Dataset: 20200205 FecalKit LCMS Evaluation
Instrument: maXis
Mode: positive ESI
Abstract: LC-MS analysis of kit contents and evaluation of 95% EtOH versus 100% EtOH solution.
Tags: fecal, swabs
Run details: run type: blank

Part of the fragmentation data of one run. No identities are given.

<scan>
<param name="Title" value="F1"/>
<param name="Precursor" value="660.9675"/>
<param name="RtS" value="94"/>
<Mz>82.9155 319.2197 322.8483 326.3056 416.8392 426.8341 450.2209 467.8024 495.7580 508.0873 522.8682 538.9830 546.8011 550.7060 554.3987 555.6013 567.1387 568.2974 570.4905 571.0195 583.2198 598.0413 602.0345 622.0183 632.8146</Mz>
<rel_int>49 54 100 53 59 41 81 54 44 39 54 51 34 41 90 68 42 88 53 31 71 41 29 31 37</rel_int>
</scan>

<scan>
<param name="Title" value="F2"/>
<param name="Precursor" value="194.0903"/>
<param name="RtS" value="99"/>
<Mz>77.0068 99.9572 106.0363 110.9500 112.9629 116.9368 130.9767 131.9794 135.0203 136.0264 136.9292 136.9863 142.9544 146.9530 152.9534 152.9867 153.9571 157.9767 159.9259 159.9639 169.9679 170.9547 174.9588 177.9836</Mz>
<rel_int>46 35 47 22 26 28 74 25 100 44 53 32 35 35 47 58 35 19 29 33 28 35 22 58</rel_int>
</scan>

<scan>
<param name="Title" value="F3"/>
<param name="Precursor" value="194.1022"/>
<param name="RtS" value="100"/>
<Mz>84.9056 89.0283 99.9610 107.0219 116.9087 118.9780 130.9767 135.0207 136.9100 137.9374 141.8956 152.0084 152.9421 153.1183 164.9609 165.0579 169.9400 170.9373 170.9530 171.9417 176.9901 181.0948 191.0507 194.1019</Mz>
<rel_int>5 10 7 13 6 5 12 44 4 11 7 5 7 3 8 6 4 4 4 4 9 6 6 100</rel_int>
</scan>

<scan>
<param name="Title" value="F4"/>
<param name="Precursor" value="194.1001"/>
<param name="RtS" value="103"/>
<Mz>99.9559 100.9400 130.9785 133.9856 134.9879 135.0220 141.0806 146.9481 152.9251 153.9316 154.9830 163.0358 165.9643 169.9604 170.9561 171.9593 194.1006</Mz>
<rel_int>5 6 7 6 3 31 7 5 4 6 7 6 6 8 13 7 100</rel_int>
</scan>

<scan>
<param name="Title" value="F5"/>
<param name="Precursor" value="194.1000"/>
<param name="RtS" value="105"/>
<Mz>82.9492 89.0329 118.9841 129.9108 130.9773 134.9193 135.0188 135.0924 136.0247 136.9105 138.9759 146.8428 152.9460 155.9860 156.9412 158.8573 164.9651 170.9391 170.9616 172.0520 176.9877 186.9097 194.0996</Mz>
<rel_int>4 4 4 3 11 4 23 4 5 4 5 3 3 5 4 2 4 4 3 3 4 4 100</rel_int>
</scan>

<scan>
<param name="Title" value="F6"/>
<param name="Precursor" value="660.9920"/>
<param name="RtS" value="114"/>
<Mz>115.0120 190.9066 292.9500 356.7562 413.9569 429.0461 448.8414 494.7852 495.2941 502.9170 510.5122 518.9980 522.9165 536.8076 549.9623 579.0455 617.6929 623.0223 641.0070 641.2525 660.9886</Mz>
<rel_int>40 45 60 38 55 64 34 36 76 52 52 34 48 52 34 66 81 48 43 36 100</rel_int>
</scan>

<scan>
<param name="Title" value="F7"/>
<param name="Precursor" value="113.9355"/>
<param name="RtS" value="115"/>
<Mz>90.9180 99.9228 100.9145 113.9378</Mz>
<rel_int>14 18 25 100</rel_int>
</scan>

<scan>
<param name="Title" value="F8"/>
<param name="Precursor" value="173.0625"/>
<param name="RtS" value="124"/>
<Mz>84.9281 87.9835 88.9233 90.8756 90.9534 103.9805 111.0463 130.9772 131.9041 131.9806 133.9040 143.9773 145.0594 149.9913 154.9449</Mz>
<rel_int>22 32 5 7 8 11 9 5 13 100 7 8 7 68 6</rel_int>
</scan>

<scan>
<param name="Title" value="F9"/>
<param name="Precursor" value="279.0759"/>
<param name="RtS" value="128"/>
<Mz>108.0142 122.9699 124.0620 125.0703 140.9465 144.9924 152.9147 155.9918 186.0147 191.0641 200.9076 201.0045 204.0244 210.8366 213.9059 214.1060 216.9180 218.9092 219.0586 219.1143 222.8864 232.9062 235.8764 252.9664 253.9549 261.0050 279.0776</Mz>
<rel_int>10 6 39 11 11 10 11 53 34 9 11 5 13 12 14 10 7 7 12 6 10 8 10 21 10 8 100</rel_int>
</scan>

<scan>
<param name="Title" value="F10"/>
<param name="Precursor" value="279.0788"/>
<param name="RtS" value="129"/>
<Mz>90.9505 92.0217 95.0324 108.0172 122.0456 124.0622 125.0640 149.0090 155.9903 162.8984 186.0148 194.9224 195.0629 195.9046 195.9763 201.0356 204.0262 205.0306 205.1209 213.0977 213.9083 214.1022 216.9398 223.1617 230.9135 266.9154 273.8909 279.0787</Mz>
<rel_int>1 7 3 7 3 27 2 1 16 1 24 1 1 1 1 1 17 1 2 3 1 2 1 1 1 1 1 100</rel_int>
</scan>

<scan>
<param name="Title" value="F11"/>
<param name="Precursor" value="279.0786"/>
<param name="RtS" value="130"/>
<Mz>92.0206 108.0178 122.0453 123.0546 124.0625 125.0663 155.9898 156.9926 186.0141 187.0167 196.0664 204.0272 205.0287 206.0213 213.0966 279.0793</Mz>
<rel_int>6 8 1 1 20 1 18 2 20 1 1 16 1 1 4 100</rel_int>
</scan>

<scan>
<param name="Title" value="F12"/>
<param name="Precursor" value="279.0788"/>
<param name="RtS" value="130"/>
<Mz>92.0208 108.0174 122.0464 123.0517 124.0618 125.0619 155.9897 156.9928 186.0143 187.0171 204.0264 205.0279 213.0969 279.0788</Mz>
<rel_int>4 9 1 1 23 1 17 2 19 2 17 1 4 100</rel_int>
</scan>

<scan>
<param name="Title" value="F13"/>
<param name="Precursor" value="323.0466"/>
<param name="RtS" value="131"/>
<Mz>85.0701 112.9669 118.0332 120.0652 123.0536 130.0538 169.9901 173.0757 185.0536 202.9328 206.8208 206.9093 214.9398 256.8165 258.9260 259.8376 261.9480 263.1165 317.3281 317.7297 321.1380 323.0459</Mz>
<rel_int>8 12 9 8 10 5 6 6 9 8 5 8 5 9 7 9 8 6 6 6 9 100</rel_int>
</scan>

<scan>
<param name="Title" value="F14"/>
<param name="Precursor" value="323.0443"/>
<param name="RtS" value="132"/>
<Mz>114.8935 144.9988 193.0048 193.0978 257.1272 277.0942 282.8928 290.1021 295.9210 299.8703 318.0261 323.0464</Mz>
<rel_int>9 12 8 10 8 12 10 6 10 11 4 100</rel_int>
</scan>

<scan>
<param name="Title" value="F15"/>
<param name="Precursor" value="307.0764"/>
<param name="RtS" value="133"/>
<Mz>125.0622 148.0283 149.0353 156.8685 173.9671 183.9854 186.0156 188.8996 205.0280 216.0457 224.9557 236.8433 238.0799 243.0187 243.1118 248.9744 278.9524 280.9288 282.9328 283.9347 285.9443 302.8848 305.1245 305.1582 307.0753</Mz>
<rel_int>6 4 6 3 6 3 10 5 5 3 4 3 5 8 4 5 8 2 6 5 8 3 4 9 100</rel_int>
</scan>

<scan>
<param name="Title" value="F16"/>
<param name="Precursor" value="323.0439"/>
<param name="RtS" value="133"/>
<Mz>152.9306 176.9657 179.0485 193.0013 202.7852 235.2303 241.8676 242.9303 251.0222 256.8723 261.8698 272.8737 279.0753 300.9109 321.1136 323.0452</Mz>
<rel_int>10 8 8 12 9 10 11 8 11 10 10 10 13 10 8 100</rel_int>
</scan>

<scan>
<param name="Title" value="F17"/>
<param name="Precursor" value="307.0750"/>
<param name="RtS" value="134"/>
<Mz>95.0216 114.9973 120.0182 124.0618 136.0167 141.9286 148.0253 183.9870 186.0174 186.9307 187.0947 192.8620 199.0091 219.2003 225.1325 235.0373 237.8533 241.0919 249.0953 250.9231 262.9448 265.9138 276.8777 286.9825 288.1015 289.9719 303.0575 307.0767</Mz>
<rel_int>5 6 4 5 11 5 4 9 4 7 6 5 6 5 6 6 4 6 7 6 5 6 4 7 7 8 5 100</rel_int>
</scan>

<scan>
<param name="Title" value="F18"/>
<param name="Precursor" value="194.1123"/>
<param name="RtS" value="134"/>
<Mz>89.0297 92.9190 111.0545 112.9677 118.8917 123.0138 128.9943 129.1485 133.9868 135.0189 156.9463 160.0594 160.9776 171.9615 175.9980 176.9867</Mz>
<rel_int>22 22 19 17 39 24 21 20 20 100 11 27 27 39 29 26</rel_int>
</scan>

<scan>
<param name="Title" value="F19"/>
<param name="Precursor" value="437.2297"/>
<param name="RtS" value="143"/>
<Mz>87.0113 114.9005 151.0894 176.9886 233.0349 245.9208 251.0349 255.0790 257.0106 261.9540 290.9353 303.8104 306.8446 324.8470 332.2961 333.8408 335.3567 342.9794 345.0078 358.4110 358.9160 374.0586 376.9554 377.0069 393.9914 398.8478 415.9503 437.2302</Mz>
<rel_int>13 16 10 8 10 11 9 15 9 8 10 10 10 12 14 10 9 15 9 10 12 10 16 15 16 9 14 100</rel_int>
</scan>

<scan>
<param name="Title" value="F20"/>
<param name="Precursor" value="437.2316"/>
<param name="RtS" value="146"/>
<Mz>130.9760 136.8987 141.0477 194.8516 208.8790 224.9825 232.9168 261.8176 270.8232 289.9589 316.9241 322.0262 330.9720 346.0710 353.2299 362.8933 363.9955 368.2021 372.9702 386.0291 393.9939 398.1931 404.4780 413.4737 414.8835 417.3374 431.8091 437.2257</Mz>
<rel_int>11 7 9 7 8 7 8 8 7 8 8 9 7 9 8 7 9 8 9 8 12 12 8 10 8 7 8 100</rel_int>
</scan>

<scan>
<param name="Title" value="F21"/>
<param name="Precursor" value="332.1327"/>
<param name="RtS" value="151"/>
<Mz>112.9018 114.0246 114.0654 118.0616 149.9298 169.0692 203.0493 204.0555 217.9396 222.9141 227.1093 228.1394 231.0752 245.0942 254.9380 262.9659 284.9050 288.1397 289.1397 290.0298 296.3492 307.9946 308.9498 313.8927 314.1227 320.9072 330.1197 332.1311</Mz>
<rel_int>10 10 12 33 11 14 15 11 27 10 10 11 11 12 13 12 14 33 14 13 11 16 12 15 11 11 13 100</rel_int>
</scan>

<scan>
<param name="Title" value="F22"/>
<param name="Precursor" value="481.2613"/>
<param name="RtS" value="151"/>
<Mz>87.0111 115.0139 200.9889 207.8170 212.9184 221.0150 221.8699 250.9843 272.9202 282.8763 284.8142 297.0881 317.1044 318.7439 342.9903 371.9172 378.0377 406.8918 410.0387 418.0111 419.8618 427.3937 442.9671 452.3263 459.0130 462.9394 468.4561 481.2574</Mz>
<rel_int>9 10 10 11 9 10 10 10 9 10 10 9 9 9 17 9 9 9 16 9 11 15 10 14 10 10 9 100</rel_int>
</scan>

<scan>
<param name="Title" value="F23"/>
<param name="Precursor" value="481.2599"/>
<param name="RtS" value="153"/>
<Mz>116.0071 128.9024 156.0840 185.1037 236.9321 244.8687 262.8695 264.9396 265.0929 283.3075 304.8578 338.9884 344.9022 366.9354 377.7690 379.3572 384.9783 399.4912 399.9511 400.3208 414.8259 416.9897 419.8465 420.8000 422.8569 441.5045 459.9896 481.2589</Mz>
<rel_int>7 8 8 7 7 6 7 10 7 9 6 6 7 7 6 8 7 7 7 7 11 8 7 7 7 7 7 100</rel_int>
</scan>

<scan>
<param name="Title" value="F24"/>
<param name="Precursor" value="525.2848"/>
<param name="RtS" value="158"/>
<Mz>82.9924 90.9477 115.0114 116.0443 156.9965 184.9181 188.9034 193.9394 254.9084 255.9015 278.9673 318.0812 322.8052 324.8695 325.8880 351.9912 371.8515 375.9287 402.8302 412.8061 441.4400 451.7474 455.7802 465.0346 473.2759 482.8804 483.9026 525.2853</Mz>
<rel_int>10 8 12 8 8 9 18 11 8 11 11 8 10 14 8 11 10 12 8 12 12 10 16 10 8 13 7 100</rel_int>
</scan>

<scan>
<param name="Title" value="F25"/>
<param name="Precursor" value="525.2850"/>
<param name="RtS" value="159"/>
<Mz>80.9186 130.9774 296.9220 303.1342 311.1293 342.9396 358.8374 372.3000 388.8862 392.7986 398.8939 409.0524 427.8920 429.8766 436.8233 438.8027 440.8358 448.2976 450.8391 451.8430 457.3934 466.0417 473.8609 477.8436 480.9911 523.0413 523.2958 525.2874</Mz>
<rel_int>4 4 4 2 2 3 4 4 3 3 3 3 3 4 3 5 4 3 7 5 5 3 3 2 4 4 6 100</rel_int>
</scan>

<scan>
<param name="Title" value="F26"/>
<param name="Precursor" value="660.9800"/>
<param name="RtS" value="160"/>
<Mz>107.9436 118.0590 188.9363 253.1209 258.0120 277.1958 392.8727 428.7399 450.7588 466.3343 472.7521 484.9590 486.8396 494.3705 499.9811 507.0500 535.7729 558.8700 563.7620 567.6656 574.7814 579.8743 603.0404 607.8533 608.3728 613.1193 623.0313 640.9937</Mz>
<rel_int>78 52 76 78 66 84 74 58 58 100 52 80 84 80 80 64 66 50 54 64 50 60 58 50 56 60 60 70</rel_int>
</scan>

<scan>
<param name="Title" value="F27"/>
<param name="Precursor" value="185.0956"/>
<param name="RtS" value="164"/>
<Mz>81.9976 83.0568 84.9307 86.0683 88.9387 97.9413 109.0391 114.9301 115.9315 125.9620 130.9663 139.9638 142.9348 142.9535 142.9813 143.9337 143.9731 144.9683 144.9943 153.9377 154.0540 161.9885 163.0890 166.9776 172.9473 174.9554 183.1803 185.0969</Mz>
<rel_int>12 22 59 9 11 21 11 16 10 12 17 16 11 8 15 17 19 8 10 13 13 14 9 9 11 19 8 100</rel_int>
</scan>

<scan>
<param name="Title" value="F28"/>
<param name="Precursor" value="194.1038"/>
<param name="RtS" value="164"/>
<Mz>84.9298 90.9478 91.8784 135.0229 137.0734 138.9147 139.0332 151.9134 152.9300 156.9542 163.8846 169.0379 169.8952 172.9904 187.0484</Mz>
<rel_int>16 17 20 100 20 9 24 14 24 18 20 16 11 15 22</rel_int>
</scan>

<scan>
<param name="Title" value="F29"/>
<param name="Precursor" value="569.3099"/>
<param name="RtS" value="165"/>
<Mz>100.9207 225.0159 225.1866 230.8439 297.9938 298.8143 314.9673 319.8706 323.2209 342.9036 351.8596 362.6679 369.9412 389.8045 398.7887 443.8279 448.0145 452.8143 465.5193 471.8399 502.9669 505.5064 509.7857 510.2155 511.3503 528.0043 567.2862 569.3112</Mz>
<rel_int>7 7 7 8 8 7 8 6 7 7 7 9 9 7 9 6 7 7 10 9 7 8 8 7 11 7 8 100</rel_int>
</scan>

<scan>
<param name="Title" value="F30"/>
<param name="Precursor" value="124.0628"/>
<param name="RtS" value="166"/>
<Mz>84.9290 105.9801 113.9367 114.9384 124.0620</Mz>
<rel_int>28 7 5 6 100</rel_int>
</scan>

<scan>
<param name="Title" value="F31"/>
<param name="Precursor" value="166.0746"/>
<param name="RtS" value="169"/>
<Mz>84.9295 99.0202 102.9406 120.0554 124.0637 125.9617 136.9853 138.9412 139.0531 143.9760 145.0375 145.9805 149.0679 151.9530 166.0779</Mz>
<rel_int>100 4 6 4 5 85 5 4 5 11 4 6 6 7 11</rel_int>
</scan>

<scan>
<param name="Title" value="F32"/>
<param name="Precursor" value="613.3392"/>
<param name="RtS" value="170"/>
<Mz>90.0270 95.0187 197.0698 282.3383 289.9311 320.9773 323.0770 329.1514 329.2699 348.9198 360.8825 370.8375 387.1579 389.3024 392.1487 415.8650 466.3200 470.9261 495.2448 521.3104 521.8337 522.2016 534.8298 554.7474 564.9442 570.7791 573.7983 613.3430</Mz>
<rel_int>9 11 9 11 9 10 8 8 10 10 8 9 9 11 8 9 9 8 9 8 8 12 12 16 8 9 8 100</rel_int>
</scan>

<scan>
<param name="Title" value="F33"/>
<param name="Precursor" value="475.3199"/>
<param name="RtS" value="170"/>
<Mz>90.9463 137.0708 141.0694 199.0092 235.1028 250.8504 294.8740 309.8279 310.9270 334.9143 342.8773 343.0650 343.8196 374.9708 398.8744 398.9647 402.8354 406.9230 413.8752 422.9625 433.0164 433.4748 453.0315 454.1827 457.3485 465.4279 471.3992 475.3196</Mz>
<rel_int>9 8 11 11 9 9 9 14 10 9 10 13 8 9 11 9 9 10 11 11 9 13 9 10 11 13 11 100</rel_int>
</scan>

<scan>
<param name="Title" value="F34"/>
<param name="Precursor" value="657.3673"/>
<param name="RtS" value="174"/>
<Mz>82.9908 225.8077 259.0229 262.8355 366.7088 385.1815 437.8550 441.1047 442.0039 443.4022 465.8748 474.7576 479.9824 491.8946 506.9657 518.6987 543.3726 545.9219 571.3146 594.7410 594.8961 600.2592 601.9396 622.0207 633.9316 640.3837 655.3665 657.3693</Mz>
<rel_int>10 9 8 7 11 8 8 9 9 8 7 8 8 8 7 10 8 11 7 7 10 8 7 7 10 9 8 100</rel_int>
</scan>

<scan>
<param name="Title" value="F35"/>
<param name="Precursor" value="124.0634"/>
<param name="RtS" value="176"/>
<Mz>83.0260 84.9294 91.9223 95.0174 98.9926 99.9189 102.9420 105.9771 106.0419 113.9401 114.9398 115.9154 124.0620</Mz>
<rel_int>8 19 14 4 10 9 6 12 10 12 8 9 100</rel_int>
</scan>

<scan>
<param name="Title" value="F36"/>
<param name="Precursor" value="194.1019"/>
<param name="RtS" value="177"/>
<Mz>80.9617 84.9295 98.9465 100.9407 109.9337 118.8925 133.9404 134.0111 134.9827 135.0188 136.9060 143.8669 152.0872 161.8965 165.0767 169.9093 169.9392 174.9900 184.9534 185.0559 187.0200 188.9025 194.1005</Mz>
<rel_int>5 6 6 5 8 6 9 7 9 24 4 9 4 7 4 4 5 9 4 10 6 6 100</rel_int>
</scan>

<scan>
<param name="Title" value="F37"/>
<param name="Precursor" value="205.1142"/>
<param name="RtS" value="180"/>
<Mz>89.0118 102.9427 126.9622 146.9777 152.9363 155.9716 158.9759 165.9630 175.9090 176.9835 178.0950 182.9434 182.9759 185.0191 186.9976 193.0331 194.8904 195.0415 201.9316 201.9724 203.0295 205.1150</Mz>
<rel_int>4 6 6 6 11 7 7 6 6 6 20 7 8 9 7 5 4 4 7 10 5 100</rel_int>
</scan>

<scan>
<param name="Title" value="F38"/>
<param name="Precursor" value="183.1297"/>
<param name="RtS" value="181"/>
<Mz>97.9401 105.0429 110.0149 115.9328 123.0511 134.9053 137.9412 138.9390 140.9318 141.9349 142.9502 143.0623 146.9708 149.9510 156.1168 156.9571 158.1196 159.0612 159.9451 160.9637 161.0830 168.0485 169.9218 176.9850 177.9621 179.9728 183.1322</Mz>
<rel_int>58 6 8 4 16 6 6 6 11 56 5 9 6 8 100 5 6 11 32 17 9 6 6 6 6 7 30</rel_int>
</scan>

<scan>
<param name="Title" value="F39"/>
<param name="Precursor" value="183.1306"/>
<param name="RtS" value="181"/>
<Mz>85.0342 97.9391 97.9655 100.0504 113.9407 123.0550 124.9246 139.0324 140.9390 141.9352 142.9404 147.9660 149.0447 156.1165 157.1318 158.9313 158.9461 159.9528 160.9377 168.8360 183.1343</Mz>
<rel_int>8 34 8 7 11 5 5 6 10 27 8 5 6 100 8 7 7 35 6 3 80</rel_int>
</scan>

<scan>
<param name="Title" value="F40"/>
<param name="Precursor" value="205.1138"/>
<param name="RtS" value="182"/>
<Mz>80.9158 84.9341 97.0728 112.9632 114.9443 130.8609 130.9833 134.9176 139.9660 162.8981 162.9797 163.9545 164.9241 164.9911 166.0636 172.9554 177.9859 178.1014 179.1054 180.8536 180.9056 194.0143 196.1170 196.8832 205.1147</Mz>
<rel_int>1 1 1 1 1 1 2 1 2 1 1 2 1 2 1 2 1 18 3 1 2 1 1 1 100</rel_int>
</scan>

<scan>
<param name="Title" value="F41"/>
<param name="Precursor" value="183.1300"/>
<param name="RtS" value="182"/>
<Mz>78.9214 84.9299 85.0358 93.0396 96.9418 97.9411 98.9456 101.9175 112.9267 112.9608 113.9375 125.9617 132.0223 138.9383 141.9353 143.9257 150.9333 156.1172 156.8777 157.1216 158.9479 159.9483 161.0785 165.0334 174.9731 177.9602 179.9403 183.1313</Mz>
<rel_int>6 14 7 6 5 44 6 4 4 7 6 8 9 6 43 7 5 100 5 7 6 34 17 6 7 7 7 46</rel_int>
</scan>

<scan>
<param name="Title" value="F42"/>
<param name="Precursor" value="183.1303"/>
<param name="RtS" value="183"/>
<Mz>95.0550 96.0616 97.9097 97.9415 100.9761 106.9162 107.9263 112.9288 113.9398 114.9204 121.9684 123.0936 127.0383 137.9441 140.9348 141.9353 142.9547 142.9784 150.9990 151.0412 156.1189 158.9488 159.9472 161.0759 169.9210 174.0392 176.9674 183.1304</Mz>
<rel_int>13 7 6 35 8 7 7 6 11 7 8 6 7 10 9 59 6 7 9 8 100 16 33 7 7 9 13 48</rel_int>
</scan>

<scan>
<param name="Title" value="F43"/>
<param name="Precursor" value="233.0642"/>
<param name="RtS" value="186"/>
<Mz>115.0100 125.0429 133.9469 140.8960 158.8657 191.0898 215.1085 228.9487 233.0657</Mz>
<rel_int>8 4 8 9 8 11 7 8 100</rel_int>
</scan>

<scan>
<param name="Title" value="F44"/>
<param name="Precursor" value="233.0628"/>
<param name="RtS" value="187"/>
<Mz>76.9735 79.0234 108.9799 128.9204 133.9468 137.0075 137.0739 148.9898 150.9904 151.9694 152.9258 154.9831 164.8792 170.9337 184.9941 187.0112 192.8289 194.9991 195.9032 206.0133 209.9913 210.9318 220.9322 228.9370 233.0625</Mz>
<rel_int>7 7 10 9 5 7 5 7 10 8 7 5 8 5 4 6 10 9 7 7 6 11 9 8 100</rel_int>
</scan>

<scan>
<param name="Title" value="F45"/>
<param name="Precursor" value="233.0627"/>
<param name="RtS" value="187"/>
<Mz>80.9163 113.0698 120.9869 123.0174 130.9750 134.9789 140.8937 145.0181 145.1541 158.9060 164.9289 176.0203 180.0118 182.9860 183.0088 184.9068 188.0846 192.8789 192.9443 192.9594 193.9812 195.0466 197.0055 210.9341 211.0322 214.9061 226.9503 233.0620</Mz>
<rel_int>10 8 10 12 9 10 12 5 10 9 8 5 8 6 9 7 10 7 5 6 8 12 11 9 12 10 11 100</rel_int>
</scan>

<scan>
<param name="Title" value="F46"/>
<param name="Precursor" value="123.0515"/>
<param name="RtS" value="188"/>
<Mz>98.9627 99.9199 106.9308 109.9203 113.9398 121.0657</Mz>
<rel_int>51 82 49 45 100 56</rel_int>
</scan>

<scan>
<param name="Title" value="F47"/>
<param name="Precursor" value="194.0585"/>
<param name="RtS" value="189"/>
<Mz>84.9325 85.0324 85.9185 92.9235 96.9683 98.9655 130.9738 132.9628 135.0210 146.9780 148.9884 152.8971 152.9238 156.9327 170.9251 170.9544 171.0084 172.9521 174.8832 175.0569</Mz>
<rel_int>11 11 12 16 18 12 21 13 100 10 17 11 24 12 11 16 12 11 13 6</rel_int>
</scan>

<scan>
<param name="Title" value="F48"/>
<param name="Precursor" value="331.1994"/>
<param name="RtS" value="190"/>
<Mz>97.0722 107.0708 114.9036 115.0514 125.9576 144.9653 154.9081 169.0033 172.9634 176.9853 180.8864 181.0626 187.8897 201.9813 205.0385 227.9500 240.9794 263.1025 276.8777 279.9493 286.9266 288.0035 288.9474 302.8925 308.1918 328.8782 329.1393 331.1984</Mz>
<rel_int>15 28 10 10 18 15 15 10 14 16 17 11 14 12 11 14 12 12 23 15 18 17 15 18 18 10 18 100</rel_int>
</scan>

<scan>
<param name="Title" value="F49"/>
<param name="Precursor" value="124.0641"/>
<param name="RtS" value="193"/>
<Mz>74.9774 81.0382 84.9291 87.9894 105.0411 113.9376 115.9380 124.0631</Mz>
<rel_int>12 8 17 8 14 9 9 100</rel_int>
</scan>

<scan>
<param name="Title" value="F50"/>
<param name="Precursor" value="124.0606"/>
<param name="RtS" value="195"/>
<Mz>84.9257 90.9168 95.0595 106.9535 115.9244 121.9953 124.0621</Mz>
<rel_int>14 5 7 9 6 7 100</rel_int>
</scan>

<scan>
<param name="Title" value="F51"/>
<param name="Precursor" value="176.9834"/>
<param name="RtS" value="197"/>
<Mz>96.9288 108.9590 115.9346 130.0439 130.9777 148.9990 152.9878 153.9537 167.0018</Mz>
<rel_int>6 12 12 9 100 25 16 13 11</rel_int>
</scan>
